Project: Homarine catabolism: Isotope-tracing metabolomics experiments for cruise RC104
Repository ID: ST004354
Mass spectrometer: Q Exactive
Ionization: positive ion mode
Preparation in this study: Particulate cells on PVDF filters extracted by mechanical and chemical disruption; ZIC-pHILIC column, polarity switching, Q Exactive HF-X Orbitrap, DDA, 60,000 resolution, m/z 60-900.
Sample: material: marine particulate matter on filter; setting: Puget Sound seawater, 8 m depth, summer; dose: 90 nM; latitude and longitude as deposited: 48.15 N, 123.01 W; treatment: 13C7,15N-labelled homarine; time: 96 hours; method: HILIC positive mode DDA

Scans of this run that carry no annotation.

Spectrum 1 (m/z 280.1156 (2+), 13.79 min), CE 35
- mass 280.1158 | I 999
- mass 257.1126 | I 55
- mass 251.9806 | I 101
- mass 250.6094 | I 60
- mass 245.1133 | I 32
- mass 241.1002 | I 52
- mass 230.9490 | I 35
- mass 228.5961 | I 51
- mass 212.9385 | I 29
- mass 209.0924 | I 34

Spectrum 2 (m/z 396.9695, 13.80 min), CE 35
- mass 370.8989 | I 445
- mass 293.0993 | I 367
- mass 288.9236 | I 579
- mass 234.0155 | I 559
- mass 216.0057 | I 759
- mass 211.0001 | I 970
- mass 192.9897 | I 999
- mass 176.1477 | I 380
- mass 69.0531 | I 359
- mass 59.0612 | I 374

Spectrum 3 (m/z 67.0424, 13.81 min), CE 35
- mass 50.8232 | I 999

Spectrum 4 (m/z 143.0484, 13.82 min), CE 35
- mass 137.9982 | I 999
- mass 120.0325 | I 72
- mass 120.0237 | I 66
- mass 119.9879 | I 412
- mass 118.0350 | I 86
- mass 114.1154 | I 70
- mass 102.0222 | I 90
- mass 97.0764 | I 252
- mass 60.9585 | I 59
- mass 60.9513 | I 220

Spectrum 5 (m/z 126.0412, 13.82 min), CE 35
- mass 121.0360 | I 364
- mass 121.0151 | I 500
- mass 120.0327 | I 462
- mass 119.0358 | I 386
- mass 109.0053 | I 999
- mass 103.0256 | I 596
- mass 103.0194 | I 120
- mass 102.0223 | I 638
- mass 101.0255 | I 489
- mass 97.0052 | I 118

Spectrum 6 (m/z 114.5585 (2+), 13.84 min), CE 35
- mass 217.0341 | I 312
- mass 168.9871 | I 153
- mass 150.9766 | I 411
- mass 132.9660 | I 209
- mass 98.0968 | I 120
- mass 96.0811 | I 175
- mass 79.0548 | I 168
- mass 72.5699 | I 80
- mass 72.0815 | I 999
- mass 69.0705 | I 203

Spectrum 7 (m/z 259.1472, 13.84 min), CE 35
- mass 253.9777 | I 140
- mass 244.9679 | I 98
- mass 235.9923 | I 964
- mass 231.1741 | I 141
- mass 217.1583 | I 171
- mass 213.1646 | I 91
- mass 212.9762 | I 999
- mass 212.9627 | I 149
- mass 209.9675 | I 168
- mass 179.0864 | I 89

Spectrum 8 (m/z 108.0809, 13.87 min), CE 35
- mass 108.0811 | I 999
- mass 71.9773 | I 20
- mass 68.0848 | I 18

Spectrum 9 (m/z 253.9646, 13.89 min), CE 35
- mass 253.9645 | I 171
- mass 248.9470 | I 619
- mass 230.9487 | I 951
- mass 212.9381 | I 999
- mass 192.1652 | I 70
- mass 169.1910 | I 56
- mass 131.8612 | I 52
- mass 72.0742 | I 48
- mass 72.0128 | I 49
- mass 71.9977 | I 59

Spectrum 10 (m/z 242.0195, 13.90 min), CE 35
- mass 242.0190 | I 69
- mass 237.0144 | I 447
- mass 219.0035 | I 534
- mass 218.9661 | I 434
- mass 213.9982 | I 857
- mass 212.9972 | I 207
- mass 210.9649 | I 64
- mass 195.9877 | I 999
- mass 194.9864 | I 220
- mass 172.1161 | I 93

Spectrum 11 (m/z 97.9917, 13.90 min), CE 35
- mass 56.9656 | I 999

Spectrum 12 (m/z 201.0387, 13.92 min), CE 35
- mass 195.9885 | I 556
- mass 178.0226 | I 999
- mass 177.9779 | I 313
- mass 172.9730 | I 483
- mass 160.0123 | I 549
- mass 155.0070 | I 770
- mass 154.9694 | I 503
- mass 139.0157 | I 283
- mass 136.9964 | I 493
- mass 136.9588 | I 355

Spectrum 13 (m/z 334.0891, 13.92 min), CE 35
- mass 329.0843 | I 53
- mass 311.0724 | I 140
- mass 306.0680 | I 714
- mass 304.0515 | I 80
- mass 288.2935 | I 49
- mass 288.0573 | I 999
- mass 286.0416 | I 91
- mass 270.0475 | I 51
- mass 259.7855 | I 47
- mass 65.0537 | I 54

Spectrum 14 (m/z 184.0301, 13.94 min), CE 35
- mass 179.0238 | I 266
- mass 161.0136 | I 275
- mass 156.0078 | I 530
- mass 155.0069 | I 202
- mass 137.9979 | I 999
- mass 136.9964 | I 166
- mass 125.0000 | I 738
- mass 119.9879 | I 322
- mass 86.0970 | I 959
- mass 60.0815 | I 230

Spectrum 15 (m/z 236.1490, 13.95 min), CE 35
- mass 236.1494 | I 999
- mass 231.0116 | I 432
- mass 226.8785 | I 126
- mass 219.0476 | I 126
- mass 213.0008 | I 894
- mass 212.9613 | I 234
- mass 194.9504 | I 173
- mass 174.9854 | I 457
- mass 156.9751 | I 194
- mass 140.1234 | I 120

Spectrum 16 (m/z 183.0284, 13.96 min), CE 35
- mass 183.0282 | I 38
- mass 178.0227 | I 488
- mass 160.0122 | I 329
- mass 155.0068 | I 999
- mass 154.0102 | I 54
- mass 153.0096 | I 31
- mass 136.9963 | I 820
- mass 136.0001 | I 59
- mass 118.9861 | I 37
- mass 110.0716 | I 44

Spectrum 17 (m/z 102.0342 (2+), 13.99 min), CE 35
- mass 97.0080 | I 95
- mass 88.0237 | I 311
- mass 84.0449 | I 115
- mass 79.0184 | I 465
- mass 76.5158 | I 72
- mass 74.0971 | I 172
- mass 74.0607 | I 206
- mass 67.5105 | I 98
- mass 60.9584 | I 999
- mass 56.9655 | I 417

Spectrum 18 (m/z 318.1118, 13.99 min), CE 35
- mass 318.1119 | I 153
- mass 313.1064 | I 999
- mass 295.0959 | I 670
- mass 290.0905 | I 718
- mass 288.0745 | I 154
- mass 272.0439 | I 157
- mass 270.0642 | I 214
- mass 254.0330 | I 225
- mass 248.0437 | I 443
- mass 230.0329 | I 168

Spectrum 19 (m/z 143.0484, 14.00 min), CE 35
- mass 137.9983 | I 999
- mass 136.0457 | I 103
- mass 120.0327 | I 80
- mass 120.0244 | I 87
- mass 119.9880 | I 370
- mass 118.0355 | I 87
- mass 114.1156 | I 73
- mass 95.0497 | I 100
- mass 60.9586 | I 88
- mass 60.9513 | I 135

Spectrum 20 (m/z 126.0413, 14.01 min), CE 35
- mass 121.0360 | I 475
- mass 121.0150 | I 554
- mass 120.0326 | I 629
- mass 119.0357 | I 424
- mass 109.0053 | I 999
- mass 103.0255 | I 643
- mass 102.0223 | I 682
- mass 101.0253 | I 688
- mass 97.0055 | I 189
- mass 84.0119 | I 130

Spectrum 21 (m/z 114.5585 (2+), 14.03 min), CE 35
- mass 217.0322 | I 329
- mass 168.9870 | I 121
- mass 150.9764 | I 511
- mass 132.9660 | I 200
- mass 98.0970 | I 110
- mass 96.0811 | I 119
- mass 79.0548 | I 155
- mass 72.0815 | I 999
- mass 69.0705 | I 164
- mass 55.0550 | I 123

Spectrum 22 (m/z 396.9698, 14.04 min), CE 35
- mass 370.8960 | I 298
- mass 326.8865 | I 254
- mass 275.2260 | I 246
- mass 239.0218 | I 387
- mass 234.0162 | I 611
- mass 216.0052 | I 636
- mass 210.9998 | I 654
- mass 192.9895 | I 999
- mass 154.9901 | I 255
- mass 80.0315 | I 282

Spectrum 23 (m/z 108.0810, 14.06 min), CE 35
- mass 108.0811 | I 999
- mass 69.0906 | I 16
- mass 51.0119 | I 17

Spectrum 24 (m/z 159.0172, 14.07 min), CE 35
- mass 154.0103 | I 478
- mass 142.0042 | I 579
- mass 136.0005 | I 598
- mass 135.9920 | I 151
- mass 135.9702 | I 165
- mass 117.9906 | I 173
- mass 106.0484 | I 390
- mass 96.0529 | I 999
- mass 95.0497 | I 214
- mass 76.9286 | I 290

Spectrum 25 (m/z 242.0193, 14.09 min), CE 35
- mass 237.0142 | I 423
- mass 219.0040 | I 450
- mass 218.9660 | I 316
- mass 213.9982 | I 999
- mass 212.9973 | I 234
- mass 210.9646 | I 109
- mass 195.9878 | I 877
- mass 194.9870 | I 177
- mass 172.1158 | I 65
- mass 151.9774 | I 70

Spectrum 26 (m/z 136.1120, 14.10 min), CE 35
- mass 136.1121 | I 999
- mass 121.0886 | I 23

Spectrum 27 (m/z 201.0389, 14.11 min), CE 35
- mass 195.9888 | I 481
- mass 178.0228 | I 999
- mass 178.0046 | I 319
- mass 172.9727 | I 471
- mass 160.0125 | I 818
- mass 155.0069 | I 665
- mass 154.9693 | I 640
- mass 154.9623 | I 250
- mass 136.9964 | I 713
- mass 136.9589 | I 506

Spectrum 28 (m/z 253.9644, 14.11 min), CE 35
- mass 253.9650 | I 144
- mass 248.9470 | I 702
- mass 230.9485 | I 999
- mass 212.9381 | I 878
- mass 203.1271 | I 45
- mass 95.9971 | I 39
- mass 79.0648 | I 48

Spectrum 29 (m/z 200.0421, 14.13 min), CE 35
- mass 194.9865 | I 881
- mass 177.0264 | I 999
- mass 176.0250 | I 230
- mass 159.0159 | I 642
- mass 154.0105 | I 789
- mass 153.0096 | I 169
- mass 152.9737 | I 206
- mass 150.9764 | I 287
- mass 136.0000 | I 500
- mass 102.0554 | I 172

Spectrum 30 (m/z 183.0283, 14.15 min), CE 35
- mass 183.0283 | I 37
- mass 178.0228 | I 503
- mass 160.0123 | I 320
- mass 155.0068 | I 999
- mass 154.0101 | I 46
- mass 153.0096 | I 36
- mass 136.9963 | I 806
- mass 136.0000 | I 52
- mass 118.9862 | I 37
- mass 110.0716 | I 34

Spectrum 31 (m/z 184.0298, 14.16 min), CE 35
- mass 179.0238 | I 276
- mass 161.0407 | I 189
- mass 161.0139 | I 307
- mass 156.0078 | I 617
- mass 155.0070 | I 221
- mass 137.9978 | I 999
- mass 125.0000 | I 679
- mass 119.9879 | I 378
- mass 86.0970 | I 988
- mass 60.0816 | I 199

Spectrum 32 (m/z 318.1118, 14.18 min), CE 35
- mass 318.1124 | I 178
- mass 313.1064 | I 999
- mass 295.0957 | I 599
- mass 290.0905 | I 628
- mass 288.0749 | I 144
- mass 272.0799 | I 167
- mass 272.0435 | I 153
- mass 270.0640 | I 228
- mass 254.0332 | I 246
- mass 248.0436 | I 409

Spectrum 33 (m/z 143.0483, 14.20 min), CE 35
- mass 137.9982 | I 999
- mass 136.0459 | I 68
- mass 135.0615 | I 70
- mass 120.0329 | I 67
- mass 120.0239 | I 114
- mass 119.9880 | I 321
- mass 118.0355 | I 63
- mass 97.0764 | I 67
- mass 60.9584 | I 98
- mass 60.9513 | I 118

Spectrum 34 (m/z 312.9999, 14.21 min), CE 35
- mass 286.9057 | I 325
- mass 221.0459 | I 233
- mass 221.0345 | I 232
- mass 199.0413 | I 302
- mass 176.0258 | I 569
- mass 158.0148 | I 326
- mass 153.0092 | I 252
- mass 149.0230 | I 535
- mass 134.9992 | I 386
- mass 91.0548 | I 999

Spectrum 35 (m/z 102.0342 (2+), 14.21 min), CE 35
- mass 97.0079 | I 140
- mass 90.5264 | I 91
- mass 88.0237 | I 307
- mass 84.0449 | I 131
- mass 79.0184 | I 533
- mass 74.0970 | I 195
- mass 74.0607 | I 205
- mass 67.5105 | I 209
- mass 60.9584 | I 999
- mass 56.9655 | I 397

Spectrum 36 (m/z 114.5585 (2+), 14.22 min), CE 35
- mass 219.3599 | I 130
- mass 219.3484 | I 118
- mass 168.9867 | I 130
- mass 150.9763 | I 655
- mass 132.9660 | I 296
- mass 98.0968 | I 132
- mass 96.0812 | I 181
- mass 79.0547 | I 170
- mass 72.0815 | I 999
- mass 69.0705 | I 184

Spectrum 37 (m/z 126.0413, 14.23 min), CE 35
- mass 121.0360 | I 471
- mass 121.0150 | I 713
- mass 120.0326 | I 523
- mass 119.0358 | I 535
- mass 109.0053 | I 999
- mass 103.0256 | I 526
- mass 103.0194 | I 135
- mass 102.0222 | I 762
- mass 101.0253 | I 643
- mass 97.0052 | I 130

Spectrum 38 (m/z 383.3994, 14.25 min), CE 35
- mass 358.7790 | I 286
- mass 329.1148 | I 253
- mass 308.9352 | I 384
- mass 307.9359 | I 394
- mass 301.9975 | I 409
- mass 290.9239 | I 600
- mass 282.9362 | I 342
- mass 266.9572 | I 999
- mass 238.9232 | I 267
- mass 193.1335 | I 372

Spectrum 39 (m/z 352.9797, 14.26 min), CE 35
- mass 326.0624 | I 127
- mass 253.2414 | I 141
- mass 239.0212 | I 318
- mass 234.0157 | I 508
- mass 216.0053 | I 885
- mass 211.0002 | I 735
- mass 192.9895 | I 999
- mass 178.2182 | I 114
- mass 117.9591 | I 134

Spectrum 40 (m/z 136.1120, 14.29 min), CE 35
- mass 136.1121 | I 999
- mass 121.0888 | I 14

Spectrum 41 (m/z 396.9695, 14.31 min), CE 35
- mass 234.0157 | I 274
- mass 216.7703 | I 999
- mass 216.0053 | I 400
- mass 210.9999 | I 314
- mass 201.0897 | I 169
- mass 192.9895 | I 413
- mass 54.0799 | I 151
- mass 52.0817 | I 130

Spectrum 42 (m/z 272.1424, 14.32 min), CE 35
- mass 266.9572 | I 800
- mass 254.2485 | I 524
- mass 220.7245 | I 999
- mass 194.5189 | I 404
- mass 188.3814 | I 380
- mass 162.0609 | I 396
- mass 123.6697 | I 460
- mass 106.3647 | I 376
- mass 78.7685 | I 368
- mass 63.7776 | I 420

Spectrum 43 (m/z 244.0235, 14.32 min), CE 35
- mass 238.9724 | I 147
- mass 238.9347 | I 76
- mass 233.9671 | I 162
- mass 221.0076 | I 211
- mass 215.9563 | I 182
- mass 202.9972 | I 153
- mass 197.9917 | I 999
- mass 179.9811 | I 450
- mass 118.0351 | I 318
- mass 100.0248 | I 389

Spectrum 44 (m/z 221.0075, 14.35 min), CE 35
- mass 221.0076 | I 154
- mass 216.2620 | I 151
- mass 216.0025 | I 239
- mass 197.9918 | I 999
- mass 192.9493 | I 191
- mass 179.9811 | I 503
- mass 162.0997 | I 156
- mass 136.0455 | I 275
- mass 118.0352 | I 483
- mass 100.0248 | I 391

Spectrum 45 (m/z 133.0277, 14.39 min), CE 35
- mass 105.9950 | I 429
- mass 105.9905 | I 422
- mass 72.0815 | I 999

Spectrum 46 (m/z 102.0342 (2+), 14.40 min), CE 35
- mass 97.0081 | I 132
- mass 88.0237 | I 669
- mass 84.0450 | I 315
- mass 79.0185 | I 738
- mass 76.5158 | I 148
- mass 74.0970 | I 141
- mass 74.0607 | I 346
- mass 67.5105 | I 291
- mass 60.9584 | I 999
- mass 56.9656 | I 686

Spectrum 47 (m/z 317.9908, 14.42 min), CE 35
- mass 313.1064 | I 999
- mass 295.0958 | I 548
- mass 290.0901 | I 681
- mass 288.0746 | I 109
- mass 272.0791 | I 157
- mass 272.0432 | I 160
- mass 270.0647 | I 190
- mass 254.0323 | I 243
- mass 248.0437 | I 469
- mass 197.9916 | I 120

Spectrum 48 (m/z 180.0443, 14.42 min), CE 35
- mass 174.9759 | I 100
- mass 174.9386 | I 68
- mass 152.0230 | I 116
- mass 134.0126 | I 507
- mass 118.0351 | I 688
- mass 116.0022 | I 284
- mass 100.0248 | I 999
- mass 97.9918 | I 126
- mass 82.0143 | I 90
- mass 56.9656 | I 336

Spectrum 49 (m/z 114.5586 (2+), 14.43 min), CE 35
- mass 218.3991 | I 302
- mass 150.9765 | I 119
- mass 98.0967 | I 120
- mass 97.0846 | I 98
- mass 97.0651 | I 100
- mass 96.0813 | I 149
- mass 79.0548 | I 276
- mass 72.0815 | I 999
- mass 70.0658 | I 118
- mass 69.0705 | I 163

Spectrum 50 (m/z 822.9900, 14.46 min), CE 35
- mass 707.9976 | I 21
- mass 593.0018 | I 33
- mass 478.0092 | I 105
- mass 363.0151 | I 662
- mass 345.9883 | I 112
- mass 248.0215 | I 999
- mass 230.9949 | I 282
- mass 133.0278 | I 945
- mass 116.0016 | I 21

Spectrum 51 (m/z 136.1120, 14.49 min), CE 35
- mass 136.1121 | I 999
- mass 121.0888 | I 28

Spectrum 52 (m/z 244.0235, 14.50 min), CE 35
- mass 238.9725 | I 24
- mass 221.0075 | I 177
- mass 215.9565 | I 23
- mass 202.9971 | I 139
- mass 197.9917 | I 999
- mass 179.9811 | I 450
- mass 118.0352 | I 130
- mass 100.0248 | I 382
- mass 82.0144 | I 130

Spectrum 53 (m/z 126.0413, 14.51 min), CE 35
- mass 121.0360 | I 261
- mass 121.0153 | I 367
- mass 120.0328 | I 349
- mass 120.0143 | I 147
- mass 119.0358 | I 145
- mass 109.0053 | I 999
- mass 103.0257 | I 329
- mass 102.0223 | I 593
- mass 101.0255 | I 320
- mass 85.0514 | I 173

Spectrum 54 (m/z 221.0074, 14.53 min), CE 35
- mass 221.0077 | I 102
- mass 216.0023 | I 356
- mass 202.9972 | I 91
- mass 197.9917 | I 999
- mass 192.9492 | I 100
- mass 179.9811 | I 418
- mass 174.9388 | I 90
- mass 136.0455 | I 252
- mass 118.0351 | I 413
- mass 100.0247 | I 360

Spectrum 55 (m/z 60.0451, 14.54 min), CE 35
- mass 60.0645 | I 999
- mass 60.0582 | I 340
- mass 60.0451 | I 797

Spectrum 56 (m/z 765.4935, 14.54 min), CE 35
- mass 593.0025 | I 158
- mass 478.0099 | I 154
- mass 462.2132 | I 26
- mass 382.8055 | I 25
- mass 369.9075 | I 30
- mass 363.0151 | I 267
- mass 345.9890 | I 28
- mass 248.0215 | I 915
- mass 230.9951 | I 253
- mass 133.0278 | I 999

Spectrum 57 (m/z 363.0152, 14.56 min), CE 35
- mass 230.9953 | I 44
- mass 223.7712 | I 30
- mass 133.0279 | I 999
- mass 123.9193 | I 29

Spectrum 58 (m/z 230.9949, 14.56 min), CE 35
- mass 214.0904 | I 101
- mass 213.8605 | I 999
- mass 213.8475 | I 282
- mass 177.0940 | I 70
- mass 158.0270 | I 86
- mass 130.0625 | I 74
- mass 100.9138 | I 77
- mass 96.0311 | I 74
- mass 73.0901 | I 73

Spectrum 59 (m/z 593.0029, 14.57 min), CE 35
- mass 515.0889 | I 21
- mass 456.3438 | I 22
- mass 434.8615 | I 23
- mass 363.0151 | I 57
- mass 328.7242 | I 21
- mass 271.3157 | I 21
- mass 248.0216 | I 999
- mass 230.9952 | I 229
- mass 133.0278 | I 882
- mass 72.8745 | I 24

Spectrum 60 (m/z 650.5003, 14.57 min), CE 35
- mass 593.0010 | I 53
- mass 566.9806 | I 33
- mass 565.4994 | I 22
- mass 478.0093 | I 224
- mass 460.9806 | I 26
- mass 363.0153 | I 273
- mass 345.9897 | I 23
- mass 248.0215 | I 628
- mass 230.9949 | I 205
- mass 133.0278 | I 999

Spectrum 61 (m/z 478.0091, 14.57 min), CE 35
- mass 431.8713 | I 36
- mass 248.0215 | I 439
- mass 230.9955 | I 214
- mass 225.7799 | I 35
- mass 157.8514 | I 34
- mass 133.0278 | I 999
- mass 116.0011 | I 46
- mass 89.8637 | I 36
- mass 76.0980 | I 29
- mass 74.0738 | I 29

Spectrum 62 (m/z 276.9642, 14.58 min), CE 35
- mass 235.1887 | I 251
- mass 219.0401 | I 100
- mass 219.0278 | I 93
- mass 197.9918 | I 999
- mass 197.0078 | I 408
- mass 179.9812 | I 492
- mass 178.9970 | I 308
- mass 173.9916 | I 182
- mass 155.9815 | I 129
- mass 100.0248 | I 160

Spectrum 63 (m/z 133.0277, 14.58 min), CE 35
- mass 82.4638 | I 895
- mass 80.5704 | I 715
- mass 79.7465 | I 663
- mass 79.7107 | I 807
- mass 78.1587 | I 819
- mass 76.3083 | I 784
- mass 73.0962 | I 999
- mass 73.0921 | I 766
- mass 55.3436 | I 641
- mass 53.6130 | I 703

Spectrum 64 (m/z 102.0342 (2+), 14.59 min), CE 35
- mass 99.5316 | I 122
- mass 88.0237 | I 745
- mass 84.0450 | I 139
- mass 79.0185 | I 999
- mass 76.5158 | I 348
- mass 74.0971 | I 197
- mass 74.0607 | I 338
- mass 67.5106 | I 298
- mass 60.9585 | I 672
- mass 56.9656 | I 874

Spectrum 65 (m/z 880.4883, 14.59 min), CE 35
- mass 743.5259 | I 21
- mass 707.9975 | I 214
- mass 593.0027 | I 222
- mass 478.0092 | I 106
- mass 363.0156 | I 309
- mass 345.9891 | I 49
- mass 248.0216 | I 995
- mass 230.9952 | I 318
- mass 172.0191 | I 23
- mass 133.0278 | I 999

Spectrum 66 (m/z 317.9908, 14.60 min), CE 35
- mass 313.1057 | I 999
- mass 295.0956 | I 500
- mass 290.0905 | I 671
- mass 270.2767 | I 129
- mass 254.0331 | I 269
- mass 248.0435 | I 362
- mass 197.9915 | I 360
- mass 197.0076 | I 276
- mass 179.9808 | I 263
- mass 178.9970 | I 267

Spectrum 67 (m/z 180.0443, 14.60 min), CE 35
- mass 174.9760 | I 54
- mass 141.0508 | I 66
- mass 136.0456 | I 59
- mass 134.0125 | I 259
- mass 123.0406 | I 59
- mass 118.0351 | I 749
- mass 116.0022 | I 123
- mass 100.0248 | I 999
- mass 82.0144 | I 67
- mass 56.9655 | I 174

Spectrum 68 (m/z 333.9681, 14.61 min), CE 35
- mass 321.3969 | I 174
- mass 306.0678 | I 854
- mass 292.9426 | I 234
- mass 290.0232 | I 192
- mass 288.0568 | I 999
- mass 287.9367 | I 614
- mass 269.9261 | I 798
- mass 225.8568 | I 187
- mass 213.9693 | I 205
- mass 55.9159 | I 156

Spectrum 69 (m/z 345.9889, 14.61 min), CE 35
- mass 290.1768 | I 60
- mass 195.1039 | I 64
- mass 154.0702 | I 71
- mass 133.0279 | I 999
- mass 118.9914 | I 55
- mass 63.9562 | I 59
- mass 56.0802 | I 54
- mass 55.0419 | I 55
- mass 55.0140 | I 66

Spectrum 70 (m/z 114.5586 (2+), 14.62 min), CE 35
- mass 222.5315 | I 174
- mass 98.0970 | I 137
- mass 97.0846 | I 151
- mass 96.0813 | I 169
- mass 79.0548 | I 296
- mass 75.3271 | I 106
- mass 72.0815 | I 999
- mass 70.0658 | I 106
- mass 69.0706 | I 142
- mass 66.3611 | I 94

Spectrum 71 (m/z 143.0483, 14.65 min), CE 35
- mass 137.9982 | I 999
- mass 119.9879 | I 383
- mass 114.1154 | I 176
- mass 95.0495 | I 123

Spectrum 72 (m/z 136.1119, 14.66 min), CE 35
- mass 136.1121 | I 999
- mass 121.0887 | I 20

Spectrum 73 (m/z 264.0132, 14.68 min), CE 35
- mass 217.9995 | I 670
- mass 217.9621 | I 478
- mass 197.9922 | I 959
- mass 197.0078 | I 524
- mass 194.9462 | I 824
- mass 179.9808 | I 558
- mass 178.9969 | I 555
- mass 173.9918 | I 389
- mass 138.0246 | I 665
- mass 120.0143 | I 999

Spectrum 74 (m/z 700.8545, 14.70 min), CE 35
- mass 488.8789 | I 999
- mass 470.8810 | I 633
- mass 391.8954 | I 753
- mass 373.8933 | I 355
- mass 373.8891 | I 366
- mass 311.9388 | I 835
- mass 293.9288 | I 318
- mass 276.9148 | I 581
- mass 275.9308 | I 819
- mass 257.9192 | I 512

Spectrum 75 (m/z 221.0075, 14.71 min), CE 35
- mass 221.0077 | I 99
- mass 216.0023 | I 353
- mass 202.9971 | I 89
- mass 197.9917 | I 999
- mass 192.9490 | I 128
- mass 179.9811 | I 458
- mass 174.9385 | I 87
- mass 136.0455 | I 247
- mass 118.0351 | I 447
- mass 100.0247 | I 391

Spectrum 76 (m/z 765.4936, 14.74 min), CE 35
- mass 708.0039 | I 51
- mass 593.0017 | I 188
- mass 565.4905 | I 43
- mass 478.0089 | I 149
- mass 363.0156 | I 230
- mass 248.0216 | I 767
- mass 230.9953 | I 235
- mass 220.1924 | I 120
- mass 133.0279 | I 999
- mass 63.9617 | I 43

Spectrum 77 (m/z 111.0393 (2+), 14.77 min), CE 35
- mass 184.2062 | I 63
- mass 169.8439 | I 63
- mass 105.2045 | I 65
- mass 100.1512 | I 72
- mass 96.0686 | I 98
- mass 83.0609 | I 79
- mass 76.5157 | I 70
- mass 70.0658 | I 999
- mass 59.3628 | I 64
- mass 54.0304 | I 62

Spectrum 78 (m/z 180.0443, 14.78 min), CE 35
- mass 174.9757 | I 80
- mass 152.0230 | I 100
- mass 141.0506 | I 71
- mass 134.0125 | I 327
- mass 118.0351 | I 821
- mass 116.0022 | I 172
- mass 100.0247 | I 999
- mass 97.9916 | I 92
- mass 82.0144 | I 115
- mass 56.9655 | I 211

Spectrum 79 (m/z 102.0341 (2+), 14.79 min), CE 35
- mass 90.5265 | I 139
- mass 88.0237 | I 567
- mass 79.0185 | I 999
- mass 76.5157 | I 254
- mass 74.0971 | I 266
- mass 74.0607 | I 446
- mass 67.5106 | I 232
- mass 60.9584 | I 786
- mass 58.0659 | I 108
- mass 56.9656 | I 812

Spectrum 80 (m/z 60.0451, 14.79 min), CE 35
- mass 60.0645 | I 999
- mass 60.0582 | I 331
- mass 60.0451 | I 881

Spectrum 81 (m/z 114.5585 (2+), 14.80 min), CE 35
- mass 217.9019 | I 379
- mass 98.0969 | I 93
- mass 97.0846 | I 91
- mass 96.0812 | I 230
- mass 92.7797 | I 77
- mass 79.0548 | I 219
- mass 72.0815 | I 999
- mass 70.0657 | I 95
- mass 69.0705 | I 204
- mass 55.0549 | I 95

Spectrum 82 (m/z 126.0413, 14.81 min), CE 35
- mass 121.0359 | I 458
- mass 121.0151 | I 600
- mass 120.0327 | I 497
- mass 120.0141 | I 202
- mass 119.0359 | I 511
- mass 109.0052 | I 999
- mass 103.0257 | I 675
- mass 102.0223 | I 752
- mass 101.0255 | I 646
- mass 100.0244 | I 174

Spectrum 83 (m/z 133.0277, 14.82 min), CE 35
- mass 128.1360 | I 760
- mass 79.0782 | I 999
- mass 76.1104 | I 875
- mass 72.9270 | I 779
- mass 61.8898 | I 719

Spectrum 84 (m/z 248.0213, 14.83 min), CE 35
- mass 227.0124 | I 269
- mass 211.9789 | I 256
- mass 198.8784 | I 301
- mass 148.8504 | I 251
- mass 133.0279 | I 999
- mass 72.8855 | I 227
- mass 58.9450 | I 289
- mass 53.0122 | I 224

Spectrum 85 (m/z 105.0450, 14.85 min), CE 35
- mass 99.9314 | I 770
- mass 95.0495 | I 999
- mass 86.0077 | I 679
- mass 75.9484 | I 811
- mass 69.0879 | I 759
- mass 54.0543 | I 669
- mass 53.0212 | I 606

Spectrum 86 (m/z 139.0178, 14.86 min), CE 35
- mass 134.0127 | I 219
- mass 116.0020 | I 159
- mass 105.8648 | I 98
- mass 97.9917 | I 106
- mass 82.9520 | I 82
- mass 73.0413 | I 104
- mass 56.9656 | I 999

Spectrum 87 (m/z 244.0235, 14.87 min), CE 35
- mass 238.9726 | I 27
- mass 221.0076 | I 149
- mass 202.9972 | I 146
- mass 197.9917 | I 999
- mass 179.9811 | I 482
- mass 118.0351 | I 145
- mass 100.0248 | I 406
- mass 82.0144 | I 155

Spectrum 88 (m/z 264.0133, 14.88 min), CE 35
- mass 217.9992 | I 774
- mass 217.9622 | I 479
- mass 199.9886 | I 385
- mass 199.9516 | I 360
- mass 197.9915 | I 999
- mass 194.9462 | I 623
- mass 179.9814 | I 472
- mass 178.9972 | I 464
- mass 138.0244 | I 399
- mass 120.0144 | I 566

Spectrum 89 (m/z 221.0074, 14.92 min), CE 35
- mass 221.0075 | I 96
- mass 216.0023 | I 376
- mass 202.9971 | I 93
- mass 197.9917 | I 999
- mass 192.9493 | I 143
- mass 179.9811 | I 466
- mass 136.0455 | I 262
- mass 118.0351 | I 460
- mass 100.0247 | I 383
- mass 82.0143 | I 98

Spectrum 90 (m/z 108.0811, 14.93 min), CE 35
- mass 108.0811 | I 999
- mass 85.0317 | I 20
- mass 65.8861 | I 17
- mass 59.9247 | I 19

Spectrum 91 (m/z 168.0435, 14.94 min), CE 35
- mass 168.0436 | I 122
- mass 163.0383 | I 340
- mass 163.0202 | I 88
- mass 145.0277 | I 999
- mass 140.0223 | I 163
- mass 125.0378 | I 81
- mass 122.0119 | I 334
- mass 120.0327 | I 682
- mass 102.0223 | I 809
- mass 84.0119 | I 73

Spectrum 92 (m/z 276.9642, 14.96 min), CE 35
- mass 253.9490 | I 95
- mass 235.1884 | I 999
- mass 215.0740 | I 415
- mass 197.9916 | I 865
- mass 197.0079 | I 280
- mass 179.9811 | I 455
- mass 178.9973 | I 253
- mass 173.9919 | I 164
- mass 100.0248 | I 137
- mass 57.0706 | I 132

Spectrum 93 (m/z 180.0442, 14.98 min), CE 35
- mass 174.9759 | I 84
- mass 157.0286 | I 87
- mass 153.0096 | I 87
- mass 152.0229 | I 169
- mass 134.0125 | I 663
- mass 118.0351 | I 781
- mass 116.0021 | I 345
- mass 100.0248 | I 999
- mass 97.9917 | I 119
- mass 56.9656 | I 350

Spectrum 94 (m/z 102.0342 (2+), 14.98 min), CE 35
- mass 97.0080 | I 177
- mass 88.0237 | I 497
- mass 84.0450 | I 215
- mass 79.0185 | I 638
- mass 74.0970 | I 175
- mass 74.0606 | I 254
- mass 67.5107 | I 228
- mass 60.9584 | I 999
- mass 56.9655 | I 651
- mass 56.0502 | I 107

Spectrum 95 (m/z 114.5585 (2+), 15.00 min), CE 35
- mass 218.4045 | I 244
- mass 150.9763 | I 184
- mass 132.9661 | I 161
- mass 97.0846 | I 117
- mass 96.0812 | I 201
- mass 79.0548 | I 260
- mass 72.0814 | I 999
- mass 70.0657 | I 104
- mass 69.0705 | I 207
- mass 55.0549 | I 96

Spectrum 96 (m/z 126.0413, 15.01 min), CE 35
- mass 121.0361 | I 459
- mass 121.0150 | I 786
- mass 120.0328 | I 869
- mass 119.0359 | I 489
- mass 109.0052 | I 945
- mass 103.0255 | I 759
- mass 102.0223 | I 999
- mass 101.0256 | I 742
- mass 85.0514 | I 203
- mass 75.9661 | I 136

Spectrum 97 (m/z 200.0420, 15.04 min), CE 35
- mass 200.0437 | I 194
- mass 194.9250 | I 999
- mass 177.0266 | I 797
- mass 159.0161 | I 441
- mass 154.0111 | I 710
- mass 150.9763 | I 225
- mass 136.0002 | I 683
- mass 107.9644 | I 215
- mass 74.0970 | I 201
- mass 62.9299 | I 190

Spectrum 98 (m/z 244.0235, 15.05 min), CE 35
- mass 238.9724 | I 44
- mass 233.9668 | I 29
- mass 221.0076 | I 174
- mass 215.9564 | I 41
- mass 202.9970 | I 143
- mass 197.9916 | I 999
- mass 179.9810 | I 492
- mass 118.0350 | I 173
- mass 100.0247 | I 417
- mass 82.0143 | I 133

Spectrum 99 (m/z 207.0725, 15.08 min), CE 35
- mass 201.9846 | I 901
- mass 183.9745 | I 540
- mass 161.0409 | I 210
- mass 143.0300 | I 969
- mass 120.0327 | I 756
- mass 118.0349 | I 201
- mass 102.0224 | I 999
- mass 100.0247 | I 307
- mass 81.0340 | I 215

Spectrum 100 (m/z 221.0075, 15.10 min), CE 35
- mass 221.0073 | I 130
- mass 216.0023 | I 308
- mass 202.9974 | I 124
- mass 197.9918 | I 999
- mass 192.9494 | I 187
- mass 179.9811 | I 459
- mass 174.9386 | I 100
- mass 136.0455 | I 227
- mass 118.0351 | I 444
- mass 100.0247 | I 412
